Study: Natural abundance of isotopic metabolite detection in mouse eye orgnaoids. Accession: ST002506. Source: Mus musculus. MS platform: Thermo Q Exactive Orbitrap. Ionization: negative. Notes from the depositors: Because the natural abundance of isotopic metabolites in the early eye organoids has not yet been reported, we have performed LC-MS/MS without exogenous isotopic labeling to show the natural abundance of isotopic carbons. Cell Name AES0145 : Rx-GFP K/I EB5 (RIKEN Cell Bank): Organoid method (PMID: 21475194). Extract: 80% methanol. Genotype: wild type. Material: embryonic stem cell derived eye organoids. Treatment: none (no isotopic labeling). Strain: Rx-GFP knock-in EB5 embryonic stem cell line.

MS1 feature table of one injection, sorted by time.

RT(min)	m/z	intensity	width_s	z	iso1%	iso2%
14.46	89.0017	2.5e5	10	-	-	-
14.46	564.9532	2.0e5	16	1	25	-
14.46	482.9612	1.4e5	16	-	-	-
14.46	140.0119	8.9e4	51	-	-	-
14.46	588.9336	4.3e4	12	-	-	-
14.46	130.0953	4.0e4	28	-	-	-
14.48	89.0475	3.6e5	10	-	-	-
14.51	144.9752	3.7e4	30	-	-	-
14.54	89.0221	5.9e5	20	-	-	-
14.54	130.0824	1.7e5	36	-	-	-
14.54	286.9735	5.7e4	25	-	-	-
14.54	117.0684	5.5e4	16	-	-	-
14.54	100.9862	5.4e4	36	-	-	-
14.54	143.1076	3.5e4	18	-	-	-
14.57	89.0151	8.0e4	23	-	-	-
14.57	204.9705	7.0e4	26	-	-	-
14.57	425.0808	3.4e4	38	-	-	-
14.59	74.0248	6.9e5	12	1	4	-
14.59	122.9851	9.4e4	53	-	-	-
14.59	262.9549	7.9e4	28	-	-	-
14.59	169.0464	7.3e4	73	-	-	-
14.59	114.0598	5.1e4	25	-	-	-
14.59	112.0557	4.6e4	12	-	-	-
14.59	402.0113	4.4e4	51	-	-	-
14.62	324.0830	2.4e5	61	-	-	-
14.62	221.0527	1.8e5	139	-	-	-
14.62	131.0844	6.9e4	18	-	-	-
14.62	410.0617	3.7e4	18	-	-	-
14.65	140.9728	1.6e5	38	-	-	-
14.65	116.0389	5.8e4	30	-	-	-
14.65	170.1120	4.0e4	36	-	-	-
14.68	74.0248	8.2e5	8	-	-	-
14.68	130.0826	1.8e5	18	-	-	-
14.68	130.0510	1.7e5	31	-	-	-
14.68	116.0673	1.2e5	25	-	-	-
14.68	117.0685	7.0e4	12	-	-	-
14.68	121.0328	4.6e4	126	-	-	-
14.68	116.0596	3.5e4	35	-	-	-
14.68	75.0363	3.4e4	78	-	-	-
14.70	136.0516	1.7e5	46	-	-	-
14.70	118.0782	4.6e4	48	-	-	-
14.70	325.0863	4.0e4	15	-	-	-
14.70	96.0099	3.8e4	61	-	-	-
14.70	86.0252	3.6e4	26	-	-	-
14.70	108.0570	3.5e4	73	-	-	-
14.70	228.0641	3.5e4	71	-	-	-
14.73	104.0544	4.9e4	66	-	-	-
14.76	89.0015	2.2e5	7	-	-	-
14.76	285.0260	8.7e4	91	-	-	-
14.76	85.0299	6.5e4	81	-	-	-
14.76	244.0841	4.6e4	20	-	-	-
14.76	444.0423	3.9e4	30	-	-	-
14.76	119.0541	3.9e4	41	-	-	-
14.81	130.1276	9.1e4	28	-	-	-
14.81	116.1058	6.4e4	36	-	-	-
14.81	88.0630	3.6e4	58	-	-	-
14.87	61.0204	6.9e5	7	-	-	-
14.90	89.0484	1.4e5	31	-	-	-
14.90	117.0683	5.4e4	12	-	-	-
14.92	281.4800	5.0e5	21	2	23	-
14.92	89.0025	3.6e5	31	-	-	-
14.92	89.0343	1.2e5	12	-	-	-
14.92	503.9588	3.9e4	21	-	-	-
14.92	222.0981	3.6e4	46	-	-	-
14.95	119.0349	5.3e5	35	-	-	-
14.95	251.4695	1.8e5	21	2	21	-
14.95	131.0844	6.9e4	10	-	-	-
14.95	105.0090	4.0e4	89	-	-	-
14.95	296.4852	3.7e4	23	-	-	-
14.98	481.9771	9.6e4	18	-	-	-
14.98	116.0457	6.1e4	53	-	-	-
14.98	157.0801	4.3e4	53	-	-	-
15.01	89.0473	3.5e5	25	-	-	-
15.01	243.0829	1.9e5	84	-	-	-
15.01	563.9690	6.4e4	20	-	-	-
15.01	585.9510	6.2e4	13	-	-	-
15.03	89.1133	2.6e5	26	-	-	-
15.03	88.9359	1.7e5	13	-	-	-
15.03	117.0685	5.4e4	12	-	-	-
15.03	92.1278	3.6e4	48	-	-	-
15.06	74.0248	9.0e5	20	-	-	-
15.06	133.0142	1.8e5	76	-	-	-
15.06	272.0901	7.7e4	74	-	-	-
15.06	282.4787	6.6e4	28	-	-	-
15.06	384.0918	4.5e4	70	-	-	-
15.09	130.0822	1.8e5	31	-	-	-
15.09	123.9019	4.8e4	65	-	-	-
15.09	129.0769	3.5e4	49	-	-	-
15.12	89.0022	3.6e5	7	-	-	-
15.12	116.0629	1.7e5	15	-	-	-
15.12	130.0507	1.6e5	15	-	-	-
15.12	296.0822	3.8e4	46	-	-	-
15.12	112.0232	3.5e4	88	-	-	-
15.14	74.0248	8.5e5	7	-	-	-
15.14	123.0482	1.4e5	13	-	-	-
15.14	416.0224	5.5e4	26	-	-	-
15.14	191.0665	4.8e4	16	-	-	-
15.17	131.0843	6.5e4	10	-	-	-
15.23	271.4724	1.1e5	23	-	-	-
15.23	117.0685	5.2e4	18	-	-	-
15.25	74.0248	7.3e5	7	-	-	-
15.25	356.1037	7.4e4	58	-	-	-
15.25	191.0196	4.0e4	59	-	-	-
15.28	89.0029	2.5e5	10	-	-	-
15.28	89.0153	1.2e5	25	-	-	-
15.28	301.4832	5.4e4	23	2	40	-
15.31	61.0204	7.3e5	16	-	-	-
15.31	89.0438	3.4e5	46	-	-	-
15.31	130.0824	1.9e5	23	-	-	-
15.31	121.0506	6.9e4	117	-	-	-
15.31	163.0902	4.2e4	71	-	-	-
15.34	89.0280	5.2e5	8	-	-	-
15.34	89.0352	1.5e5	7	-	-	-
15.34	105.0415	7.3e4	23	-	-	-
15.34	92.0260	4.2e4	15	-	-	-
15.34	87.0205	3.9e4	17	-	-	-
15.34	168.0863	3.5e4	93	-	-	-
15.36	141.0627	4.8e4	15	-	-	-
15.45	61.0204	8.1e5	18	-	-	-
15.45	87.0277	3.5e4	152	-	-	-
15.47	106.0412	3.2e5	7	-	-	-
15.47	131.0845	7.4e4	28	-	-	-
15.47	112.0553	4.0e4	25	-	-	-
15.47	129.0768	4.0e4	33	-	-	-
15.47	132.0567	3.4e4	56	-	-	-
15.50	89.0277	5.5e5	8	1	9	-
15.50	89.0019	3.2e5	7	-	-	-
15.50	89.1132	2.9e5	13	-	-	-
15.50	130.0825	1.8e5	33	-	-	-
15.50	76.9702	3.7e4	103	-	-	-
15.53	88.9360	1.7e5	30	-	-	-
15.53	116.0629	1.6e5	17	-	-	-
15.53	170.1186	3.9e4	60	-	-	-
15.56	130.0510	1.6e5	32	-	-	-
15.56	89.0163	1.1e5	12	-	-	-
15.56	123.0483	8.9e4	18	-	-	-
15.56	112.0475	4.5e4	103	-	-	-
15.59	76.0397	8.0e5	8	-	-	-
15.59	116.0674	1.3e5	91	-	-	-
15.59	114.0598	7.7e4	58	-	-	-
15.61	119.0348	5.8e5	22	-	-	-
15.61	130.0470	8.7e4	27	-	-	-
15.61	116.0379	6.5e4	102	-	-	-
15.61	117.0686	6.0e4	28	-	-	-
15.64	89.1136	2.2e5	13	-	-	-
15.64	116.2031	4.7e4	61	-	-	-
15.67	116.0628	1.4e5	7	-	-	-
15.67	115.0763	4.8e4	112	-	-	-
15.70	91.0591	3.4e4	48	-	-	-
15.73	89.0150	1.1e5	13	-	-	-
15.73	253.2172	4.2e4	126	-	-	-
15.73	60.0193	4.1e4	20	-	-	-
15.75	105.0342	6.9e4	76	-	-	-
15.75	114.0518	4.9e4	35	-	-	-
15.78	61.0204	7.5e5	17	-	-	-
15.78	130.0821	1.8e5	36	-	-	-
15.78	147.0767	6.4e4	113	-	-	-
15.78	88.0630	4.7e4	124	-	-	-
15.81	74.0248	8.6e5	17	-	-	-
15.81	91.0313	5.0e5	28	-	-	-
15.81	144.0760	4.1e4	122	-	-	-
15.83	88.9370	1.6e5	28	-	-	-
15.83	92.0260	5.0e4	18	-	-	-
15.86	116.0629	1.7e5	17	-	-	-
15.89	89.0345	1.3e5	17	-	-	-
15.89	141.0226	1.0e5	66	-	-	-
15.89	141.0242	4.1e4	17	-	-	-
15.89	140.9722	4.1e4	38	-	-	-
15.89	141.0618	3.8e4	23	-	-	-
15.89	222.0981	3.5e4	77	-	-	-
15.92	89.0479	3.3e5	8	-	-	-
15.92	177.1250	7.3e4	10	-	-	-
15.92	105.0417	6.4e4	26	-	-	-
15.95	130.0510	1.7e5	33	-	-	-
15.95	116.0455	4.8e4	7	-	-	-
15.95	92.1278	4.5e4	35	-	-	-
15.97	76.0397	8.7e5	68	-	-	-
15.97	88.9358	1.8e5	23	-	-	-
15.97	116.0674	1.2e5	35	-	-	-
15.97	105.0343	6.7e4	28	-	-	-
15.97	117.0685	6.5e4	23	-	-	-
15.97	463.0087	3.5e4	68	-	-	-
16.00	116.0629	1.6e5	40	-	-	-
16.00	89.0154	1.5e5	13	-	-	-
16.00	197.9938	3.8e4	38	-	-	-
16.03	89.0352	1.4e5	12	-	-	-
16.03	129.0386	5.5e4	46	-	-	-
16.03	90.0311	5.4e4	13	-	-	-
16.03	381.0060	4.4e4	119	-	-	-
16.06	74.0248	7.1e5	8	-	-	-
16.06	293.0281	1.3e5	36	-	-	-
16.06	131.0844	7.0e4	12	-	-	-
16.06	295.0254	4.9e4	36	-	-	-
16.06	145.0508	4.0e4	25	-	-	-
16.06	198.9911	3.5e4	45	-	-	-
16.06	221.0665	3.4e4	58	-	-	-
16.08	89.0025	4.0e5	45	-	-	-
16.08	92.9286	3.9e5	8	-	-	-
16.08	94.9257	2.1e5	8	-	-	-
16.08	132.9463	1.1e5	55	-	-	-
